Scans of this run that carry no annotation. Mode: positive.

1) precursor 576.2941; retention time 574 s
| m/z | rel. int. |
|---|---|
| 99.0830 | 14 |
| 158.9660 | 17 |
| 207.2111 | 16 |
| 213.1018 | 16 |
| 219.1369 | 16 |
| 221.1742 | 16 |
| 225.1458 | 15 |
| 226.9521 | 40 |
| 235.1331 | 45 |
| 252.8845 | 14 |
| 265.1467 | 18 |
| 274.1457 | 18 |
| 285.2510 | 15 |
| 306.8738 | 16 |
| 336.1613 | 17 |
| 357.2159 | 15 |
| 370.0798 | 17 |
| 382.8285 | 17 |
| 419.2186 | 14 |
| 442.8621 | 27 |
| 526.2856 | 14 |
| 566.3875 | 18 |
| 570.4155 | 18 |
| 571.9754 | 15 |
| 573.4471 | 100 |
| 573.8447 | 18 |
| 573.8850 | 16 |
| 574.4471 | 53 |

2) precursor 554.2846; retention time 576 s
| m/z | rel. int. |
|---|---|
| 145.0568 | 59 |
| 151.1105 | 44 |
| 173.1553 | 47 |
| 176.1243 | 51 |
| 210.1116 | 42 |
| 213.1339 | 48 |
| 224.1378 | 46 |
| 257.0536 | 48 |
| 259.1124 | 46 |
| 271.0902 | 47 |
| 298.1796 | 47 |
| 307.1739 | 51 |
| 330.1755 | 42 |
| 342.2049 | 56 |
| 373.2566 | 52 |
| 420.8993 | 43 |
| 445.4027 | 55 |
| 469.3828 | 47 |
| 493.3019 | 45 |
| 524.4022 | 45 |
| 538.7581 | 51 |
| 544.8771 | 63 |
| 547.3976 | 53 |
| 551.3506 | 68 |
| 551.5118 | 100 |
| 551.8203 | 57 |
| 551.8904 | 56 |
| 552.5451 | 51 |

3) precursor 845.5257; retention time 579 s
| m/z | rel. int. |
|---|---|
| 137.0800 | 5 |
| 182.0785 | 26 |
| 236.1634 | 25 |
| 318.2377 | 4 |
| 336.2535 | 8 |
| 337.2556 | 5 |
| 367.2316 | 4 |
| 434.3257 | 100 |
| 435.3278 | 32 |
| 436.3314 | 5 |

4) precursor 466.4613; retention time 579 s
| m/z | rel. int. |
|---|---|
| 191.0619 | 45 |
| 195.0240 | 47 |
| 197.0831 | 43 |
| 223.1707 | 37 |
| 226.9592 | 40 |
| 237.0675 | 40 |
| 242.2126 | 41 |
| 242.2337 | 41 |
| 242.2956 | 49 |
| 244.3039 | 43 |
| 245.0852 | 38 |
| 245.2223 | 40 |
| 247.1331 | 50 |
| 267.1924 | 42 |
| 270.2595 | 39 |
| 298.2691 | 48 |
| 305.7597 | 43 |
| 306.3341 | 40 |
| 309.2419 | 51 |
| 321.2513 | 39 |
| 329.1605 | 40 |
| 349.1981 | 38 |
| 368.3214 | 37 |
| 380.2247 | 36 |
| 426.3346 | 37 |
| 459.8607 | 39 |
| 463.3108 | 40 |
| 464.3692 | 100 |

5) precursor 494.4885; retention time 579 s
| m/z | rel. int. |
|---|---|
| 181.0842 | 25 |
| 184.8906 | 22 |
| 188.1109 | 20 |
| 213.9977 | 21 |
| 220.9349 | 29 |
| 226.9516 | 46 |
| 242.2833 | 38 |
| 250.1791 | 100 |
| 269.3011 | 20 |
| 270.3194 | 25 |
| 276.1844 | 21 |
| 278.2038 | 24 |
| 281.1777 | 20 |
| 288.9186 | 22 |
| 290.2270 | 21 |
| 323.2231 | 20 |
| 337.2572 | 21 |
| 362.9289 | 50 |
| 378.0742 | 24 |
| 383.2029 | 25 |
| 425.2875 | 36 |
| 429.3404 | 21 |
| 451.7968 | 20 |
| 466.5204 | 21 |
| 474.8138 | 22 |
| 491.3967 | 22 |
| 491.8050 | 20 |
| 492.5672 | 32 |

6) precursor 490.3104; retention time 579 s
| m/z | rel. int. |
|---|---|
| 141.1623 | 21 |
| 158.9647 | 19 |
| 173.1371 | 21 |
| 178.1266 | 20 |
| 182.0496 | 20 |
| 191.0399 | 22 |
| 192.1417 | 21 |
| 193.1111 | 19 |
| 220.1783 | 20 |
| 250.1775 | 100 |
| 251.1837 | 26 |
| 253.1127 | 19 |
| 262.1892 | 23 |
| 265.2702 | 24 |
| 269.8795 | 25 |
| 276.1932 | 80 |
| 277.1925 | 38 |
| 288.9211 | 26 |
| 291.2143 | 45 |
| 305.2101 | 20 |
| 318.2480 | 25 |
| 336.2639 | 22 |
| 374.2956 | 20 |
| 445.0041 | 20 |
| 450.2754 | 23 |
| 451.3528 | 23 |
| 487.3315 | 31 |
| 488.3270 | 37 |

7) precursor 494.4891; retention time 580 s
| m/z | rel. int. |
|---|---|
| 153.1277 | 23 |
| 178.0942 | 25 |
| 185.1096 | 23 |
| 202.0272 | 23 |
| 226.9519 | 83 |
| 242.2839 | 24 |
| 246.3072 | 27 |
| 250.1787 | 100 |
| 251.1873 | 53 |
| 270.3197 | 24 |
| 275.2601 | 24 |
| 277.1485 | 23 |
| 288.9215 | 47 |
| 292.9752 | 26 |
| 316.1913 | 25 |
| 320.0280 | 24 |
| 337.2598 | 31 |
| 355.2021 | 26 |
| 362.9414 | 29 |
| 381.8512 | 26 |
| 418.7372 | 28 |
| 429.2639 | 24 |
| 429.3312 | 40 |
| 430.9125 | 30 |
| 434.7525 | 23 |
| 453.3392 | 25 |
| 492.4540 | 24 |
| 492.5553 | 75 |

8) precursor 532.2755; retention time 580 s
| m/z | rel. int. |
|---|---|
| 58.9294 | 70 |
| 155.0966 | 77 |
| 182.8931 | 68 |
| 198.0587 | 74 |
| 220.1274 | 65 |
| 221.1383 | 91 |
| 223.1166 | 74 |
| 227.0694 | 100 |
| 233.1672 | 70 |
| 264.1136 | 74 |
| 289.7939 | 68 |
| 290.1718 | 81 |
| 304.1884 | 86 |
| 358.7703 | 89 |
| 375.2113 | 68 |
| 379.8318 | 67 |
| 434.3086 | 70 |
| 465.3807 | 82 |
| 467.3617 | 67 |
| 471.1164 | 74 |
| 475.4196 | 70 |
| 496.3285 | 77 |
| 499.3344 | 96 |
| 522.3607 | 74 |
| 529.3560 | 67 |
| 529.8762 | 96 |
| 530.3418 | 88 |
| 530.5357 | 95 |

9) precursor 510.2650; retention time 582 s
| m/z | rel. int. |
|---|---|
| 181.0834 | 7 |
| 188.0937 | 8 |
| 197.0821 | 7 |
| 199.1240 | 10 |
| 211.0914 | 8 |
| 215.1072 | 8 |
| 226.9469 | 8 |
| 233.1120 | 7 |
| 265.1652 | 7 |
| 284.2862 | 8 |
| 286.2524 | 8 |
| 308.8909 | 7 |
| 320.8539 | 7 |
| 351.2520 | 9 |
| 357.0755 | 7 |
| 397.2182 | 8 |
| 405.2381 | 7 |
| 431.3683 | 8 |
| 467.3481 | 8 |
| 470.1529 | 8 |
| 492.5379 | 8 |
| 499.3424 | 9 |
| 499.8539 | 7 |
| 507.7957 | 10 |
| 508.3183 | 8 |
| 508.3550 | 14 |
| 508.5432 | 50 |
| 508.5793 | 100 |

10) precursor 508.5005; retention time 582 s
| m/z | rel. int. |
|---|---|
| 107.0862 | 54 |
| 133.0903 | 66 |
| 166.0847 | 63 |
| 188.0991 | 60 |
| 209.0765 | 53 |
| 211.0894 | 51 |
| 220.9397 | 55 |
| 232.1250 | 71 |
| 250.1694 | 47 |
| 256.1377 | 55 |
| 256.2937 | 60 |
| 257.2663 | 53 |
| 258.2628 | 48 |
| 264.1454 | 51 |
| 270.3360 | 79 |
| 284.2968 | 57 |
| 293.1722 | 49 |
| 319.6929 | 55 |
| 321.1962 | 67 |
| 329.2347 | 69 |
| 346.3351 | 51 |
| 413.2329 | 48 |
| 430.3646 | 100 |
| 468.3596 | 60 |
| 485.3587 | 54 |
| 505.3318 | 47 |
| 505.3905 | 56 |
| 506.5601 | 60 |

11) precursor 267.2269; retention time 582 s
| m/z | rel. int. |
|---|---|
| 65.0490 | 49 |
| 123.1232 | 89 |
| 142.9666 | 55 |
| 149.0888 | 100 |
| 157.9369 | 60 |
| 166.0155 | 46 |
| 182.8927 | 55 |
| 236.1725 | 59 |
| 241.8362 | 50 |
| 252.2701 | 44 |
| 252.8615 | 44 |

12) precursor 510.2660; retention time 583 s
| m/z | rel. int. |
|---|---|
| 144.0728 | 9 |
| 158.9597 | 14 |
| 187.1152 | 8 |
| 188.1155 | 9 |
| 190.0063 | 8 |
| 211.0913 | 8 |
| 243.2898 | 9 |
| 256.2906 | 9 |
| 272.9764 | 9 |
| 329.2419 | 10 |
| 331.2635 | 10 |
| 336.2700 | 10 |
| 341.1920 | 9 |
| 355.2548 | 7 |
| 372.2446 | 8 |
| 373.7050 | 10 |
| 391.2875 | 8 |
| 399.1892 | 9 |
| 413.2712 | 10 |
| 439.1611 | 9 |
| 440.1709 | 9 |
| 442.8721 | 10 |
| 503.2991 | 8 |
| 505.0193 | 10 |
| 507.5649 | 14 |
| 507.8586 | 10 |
| 508.1815 | 9 |
| 508.5711 | 100 |

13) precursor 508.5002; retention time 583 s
| m/z | rel. int. |
|---|---|
| 114.0344 | 55 |
| 154.0547 | 56 |
| 166.0899 | 72 |
| 181.0325 | 69 |
| 188.1019 | 69 |
| 197.0850 | 58 |
| 221.1498 | 52 |
| 226.9492 | 100 |
| 229.1218 | 59 |
| 250.1740 | 69 |
| 256.2645 | 58 |
| 267.1782 | 70 |
| 270.3212 | 52 |
| 280.1676 | 61 |
| 306.8935 | 55 |
| 309.1673 | 62 |
| 321.1998 | 56 |
| 371.1646 | 52 |
| 373.2282 | 90 |
| 378.1924 | 54 |
| 379.8893 | 52 |
| 403.7813 | 75 |
| 405.3183 | 54 |
| 467.3396 | 63 |
| 498.8268 | 76 |
| 499.3663 | 75 |
| 499.8763 | 59 |
| 506.5822 | 58 |

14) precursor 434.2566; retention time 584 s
| m/z | rel. int. |
|---|---|
| 136.0767 | 12 |
| 137.0819 | 16 |
| 138.0873 | 9 |
| 152.0708 | 14 |
| 169.0725 | 14 |
| 169.0967 | 6 |
| 182.0794 | 100 |
| 183.0804 | 8 |
| 184.8902 | 8 |
| 189.0397 | 7 |
| 192.1468 | 6 |
| 221.1583 | 28 |
| 235.1467 | 6 |
| 236.1623 | 26 |
| 237.1644 | 10 |
| 238.1781 | 9 |
| 264.1599 | 15 |
| 275.2339 | 7 |
| 278.1731 | 7 |
| 320.3275 | 6 |
| 320.8648 | 8 |
| 334.2363 | 13 |
| 335.2430 | 17 |
| 336.2460 | 20 |
| 337.2522 | 10 |
| 344.3909 | 6 |
| 367.2277 | 11 |
| 367.2635 | 6 |

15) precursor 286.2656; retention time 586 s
| m/z | rel. int. |
|---|---|
| 142.1832 | 20 |
| 148.9899 | 38 |
| 176.1904 | 24 |
| 201.1914 | 23 |
| 215.8853 | 23 |
| 217.1034 | 23 |
| 240.2339 | 20 |
| 243.2288 | 24 |
| 269.3011 | 40 |
| 284.2971 | 100 |
| 284.3245 | 24 |

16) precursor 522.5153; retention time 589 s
| m/z | rel. int. |
|---|---|
| 141.0720 | 51 |
| 149.0914 | 49 |
| 184.8833 | 52 |
| 193.1519 | 55 |
| 197.1215 | 49 |
| 200.8719 | 55 |
| 207.1030 | 47 |
| 233.2825 | 55 |
| 246.9821 | 49 |
| 255.1421 | 56 |
| 276.1997 | 59 |
| 277.0920 | 54 |
| 285.3109 | 68 |
| 290.2158 | 48 |
| 317.1402 | 53 |
| 320.8662 | 90 |
| 375.3036 | 51 |
| 388.8503 | 83 |
| 419.0955 | 77 |
| 444.9689 | 53 |
| 454.8968 | 49 |
| 488.3377 | 69 |
| 488.8097 | 100 |
| 506.5505 | 51 |
| 508.8821 | 52 |
| 520.3284 | 52 |
| 520.4663 | 57 |
| 520.5781 | 79 |

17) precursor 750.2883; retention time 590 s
| m/z | rel. int. |
|---|---|
| 693.3548 | 4 |
| 709.3790 | 100 |
| 710.3825 | 42 |
| 711.3798 | 45 |
| 712.3805 | 21 |
| 713.3795 | 4 |

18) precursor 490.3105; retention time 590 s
| m/z | rel. int. |
|---|---|
| 140.9634 | 23 |
| 164.1060 | 17 |
| 201.0526 | 14 |
| 207.1564 | 17 |
| 215.1457 | 16 |
| 221.1740 | 30 |
| 250.1791 | 30 |
| 262.1792 | 100 |
| 263.1818 | 69 |
| 276.1952 | 28 |
| 288.9187 | 23 |
| 291.2139 | 16 |
| 292.1891 | 21 |
| 323.2295 | 15 |
| 336.2478 | 73 |
| 337.2438 | 31 |
| 345.1482 | 16 |
| 357.0424 | 15 |
| 358.3108 | 18 |
| 374.3049 | 27 |
| 398.2629 | 14 |
| 407.3127 | 15 |
| 410.0322 | 16 |
| 413.2622 | 28 |
| 413.4240 | 14 |
| 461.3757 | 14 |
| 487.3462 | 17 |
| 488.3309 | 94 |

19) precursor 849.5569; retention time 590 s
| m/z | rel. int. |
|---|---|
| 122.0591 | 10 |
| 124.0704 | 13 |
| 137.0838 | 11 |
| 138.0840 | 10 |
| 139.0866 | 10 |
| 166.9402 | 12 |
| 182.0808 | 23 |
| 184.0873 | 13 |
| 255.1106 | 10 |
| 264.1719 | 11 |
| 265.1496 | 10 |
| 302.2926 | 11 |
| 317.0945 | 12 |
| 321.2326 | 11 |
| 331.1954 | 11 |
| 336.2486 | 19 |
| 337.2553 | 11 |
| 343.1400 | 10 |
| 362.9286 | 11 |
| 367.2340 | 21 |
| 430.9149 | 15 |
| 434.3311 | 20 |
| 436.3396 | 100 |
| 436.9130 | 11 |
| 437.3395 | 54 |
| 438.3544 | 18 |
| 468.7915 | 11 |
| 847.5341 | 16 |

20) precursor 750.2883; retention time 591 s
| m/z | rel. int. |
|---|---|
| 709.3822 | 100 |
| 710.3834 | 60 |
| 711.3807 | 48 |
| 712.3837 | 23 |
| 713.3936 | 5 |

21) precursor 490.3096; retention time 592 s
| m/z | rel. int. |
|---|---|
| 76.9005 | 19 |
| 151.0643 | 23 |
| 218.9135 | 21 |
| 223.1887 | 23 |
| 226.9504 | 18 |
| 234.9857 | 22 |
| 236.1616 | 20 |
| 242.2864 | 21 |
| 260.8615 | 18 |
| 262.1789 | 100 |
| 262.2196 | 21 |
| 263.1825 | 36 |
| 276.1898 | 35 |
| 276.2359 | 19 |
| 288.9214 | 32 |
| 323.1375 | 18 |
| 336.2515 | 42 |
| 337.2523 | 30 |
| 350.2663 | 21 |
| 377.3087 | 23 |
| 392.3058 | 24 |
| 399.2736 | 19 |
| 413.2643 | 46 |
| 426.2897 | 21 |
| 428.3671 | 19 |
| 473.4102 | 20 |
| 488.3379 | 44 |
| 488.5450 | 22 |

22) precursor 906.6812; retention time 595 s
| m/z | rel. int. |
|---|---|
| 136.0733 | 8 |
| 154.1440 | 7 |
| 158.9643 | 15 |
| 217.0707 | 9 |
| 226.9538 | 29 |
| 227.9593 | 10 |
| 255.1075 | 8 |
| 293.7526 | 8 |
| 306.9119 | 9 |
| 336.2522 | 9 |
| 362.9283 | 8 |
| 389.8491 | 7 |
| 430.9196 | 17 |
| 431.9153 | 7 |
| 467.0956 | 9 |
| 485.2504 | 8 |
| 490.3883 | 12 |
| 494.5647 | 100 |
| 495.2345 | 10 |
| 495.5690 | 51 |
| 495.7217 | 7 |
| 512.0796 | 8 |
| 566.8969 | 12 |
| 592.8698 | 9 |
| 634.8711 | 7 |
| 664.5579 | 9 |
| 702.8455 | 11 |
| 715.5163 | 9 |

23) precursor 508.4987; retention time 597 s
| m/z | rel. int. |
|---|---|
| 143.0339 | 57 |
| 155.1441 | 72 |
| 156.0774 | 79 |
| 169.0530 | 75 |
| 221.1418 | 62 |
| 223.1379 | 60 |
| 238.1502 | 63 |
| 248.1758 | 62 |
| 252.1258 | 78 |
| 256.2552 | 62 |
| 256.3004 | 66 |
| 284.2946 | 63 |
| 293.1326 | 68 |
| 297.1667 | 60 |
| 306.9124 | 78 |
| 318.7947 | 59 |
| 345.3227 | 75 |
| 371.1691 | 100 |
| 372.1694 | 62 |
| 424.3234 | 85 |
| 428.2554 | 62 |
| 431.3826 | 85 |
| 437.1426 | 63 |
| 439.1495 | 91 |
| 442.8613 | 71 |
| 468.3530 | 63 |
| 485.8387 | 68 |
| 506.5675 | 59 |

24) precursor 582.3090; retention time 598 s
| m/z | rel. int. |
|---|---|
| 158.9628 | 66 |
| 183.0900 | 66 |
| 191.9265 | 62 |
| 207.1625 | 87 |
| 220.9288 | 75 |
| 221.1241 | 72 |
| 227.1960 | 100 |
| 245.1349 | 69 |
| 254.2822 | 84 |
| 255.2700 | 66 |
| 269.0822 | 82 |
| 287.1702 | 64 |
| 311.9320 | 87 |
| 344.2474 | 66 |
| 368.3976 | 84 |
| 413.2954 | 70 |
| 421.3158 | 62 |
| 435.2267 | 89 |
| 446.8739 | 74 |
| 446.9202 | 72 |
| 454.2871 | 67 |
| 493.5495 | 67 |
| 536.8430 | 70 |
| 551.5025 | 62 |
| 579.3917 | 64 |
| 579.9131 | 87 |
| 580.3444 | 74 |
| 580.4547 | 82 |

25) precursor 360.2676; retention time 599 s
| m/z | rel. int. |
|---|---|
| 76.9562 | 23 |
| 142.8624 | 23 |
| 158.9629 | 22 |
| 173.0059 | 38 |
| 226.9514 | 100 |
| 289.9181 | 24 |
| 295.0883 | 22 |
| 347.4037 | 22 |
| 348.2387 | 23 |
| 357.7162 | 25 |
| 358.1416 | 23 |
| 358.3720 | 21 |

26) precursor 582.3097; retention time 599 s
| m/z | rel. int. |
|---|---|
| 113.0593 | 53 |
| 155.0150 | 47 |
| 175.0430 | 60 |
| 223.0931 | 59 |
| 226.9569 | 100 |
| 227.9583 | 69 |
| 243.1816 | 78 |
| 244.0951 | 71 |
| 249.1483 | 60 |
| 264.1786 | 49 |
| 267.1237 | 54 |
| 268.9971 | 51 |
| 277.2218 | 58 |
| 329.1888 | 63 |
| 337.1945 | 50 |
| 339.1633 | 47 |
| 343.8890 | 64 |
| 347.2628 | 67 |
| 369.2226 | 67 |
| 379.9262 | 64 |
| 399.2011 | 49 |
| 430.9276 | 49 |
| 434.4461 | 51 |
| 529.2662 | 75 |
| 540.1580 | 55 |
| 574.3144 | 61 |
| 580.3618 | 53 |
| 580.5068 | 66 |

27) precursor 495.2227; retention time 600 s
| m/z | rel. int. |
|---|---|
| 137.0549 | 23 |
| 141.1598 | 19 |
| 158.9674 | 50 |
| 163.0882 | 22 |
| 226.9517 | 76 |
| 237.0489 | 21 |
| 242.2855 | 100 |
| 270.3123 | 49 |
| 271.3196 | 19 |
| 278.2169 | 21 |
| 293.1223 | 25 |
| 293.9508 | 20 |
| 295.3548 | 19 |
| 313.2583 | 19 |
| 360.3290 | 35 |
| 361.3274 | 27 |
| 380.8766 | 19 |
| 384.1771 | 19 |
| 415.1422 | 21 |
| 430.9197 | 24 |
| 450.3975 | 19 |
| 462.3644 | 20 |
| 478.9592 | 22 |
| 480.3495 | 19 |
| 489.8420 | 20 |
| 492.5422 | 29 |
| 493.4236 | 32 |
| 493.5524 | 53 |

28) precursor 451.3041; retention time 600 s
| m/z | rel. int. |
|---|---|
| 153.1354 | 35 |
| 195.2101 | 29 |
| 196.0926 | 28 |
| 223.1646 | 30 |
| 235.1226 | 26 |
| 250.1853 | 29 |
| 263.1610 | 33 |
| 319.6693 | 31 |
| 338.3395 | 28 |
| 341.4139 | 23 |
| 351.2162 | 33 |
| 384.2941 | 25 |
| 385.1802 | 33 |
| 413.2652 | 100 |
| 413.3358 | 27 |
| 413.3762 | 23 |
| 448.3543 | 26 |
| 449.1230 | 28 |

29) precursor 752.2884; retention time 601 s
| m/z | rel. int. |
|---|---|
| 301.1339 | 4 |
| 360.3264 | 5 |
| 413.2660 | 43 |
| 414.2693 | 10 |
| 415.2780 | 6 |
| 631.4344 | 4 |
| 653.3215 | 4 |
| 693.3475 | 9 |
| 709.3785 | 100 |
| 710.3802 | 58 |
| 711.3804 | 85 |
| 712.3838 | 29 |
| 713.3850 | 6 |

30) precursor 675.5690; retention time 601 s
| m/z | rel. int. |
|---|---|
| 124.1177 | 5 |
| 126.1362 | 5 |
| 139.1479 | 10 |
| 149.1311 | 5 |
| 158.9642 | 5 |
| 163.1494 | 6 |
| 195.1739 | 6 |
| 198.1880 | 5 |
| 198.8272 | 7 |
| 212.1936 | 8 |
| 237.2267 | 5 |
| 246.1173 | 5 |
| 249.2617 | 5 |
| 268.8733 | 6 |
| 280.0555 | 5 |
| 321.3170 | 9 |
| 333.1872 | 6 |
| 336.9171 | 5 |
| 338.3416 | 100 |
| 339.3473 | 22 |
| 404.9199 | 5 |
| 413.2710 | 5 |
| 430.2302 | 5 |
| 448.3305 | 5 |
| 472.9160 | 5 |
| 525.3687 | 5 |
| 673.4520 | 6 |
| 673.9799 | 5 |

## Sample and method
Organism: Cyanobacteria
MS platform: maXis
Preparation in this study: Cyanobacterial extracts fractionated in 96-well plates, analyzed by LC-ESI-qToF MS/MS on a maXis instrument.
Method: LC-ESI-qToF MS/MS, maXis
Project: Cyanobacteria
Accession: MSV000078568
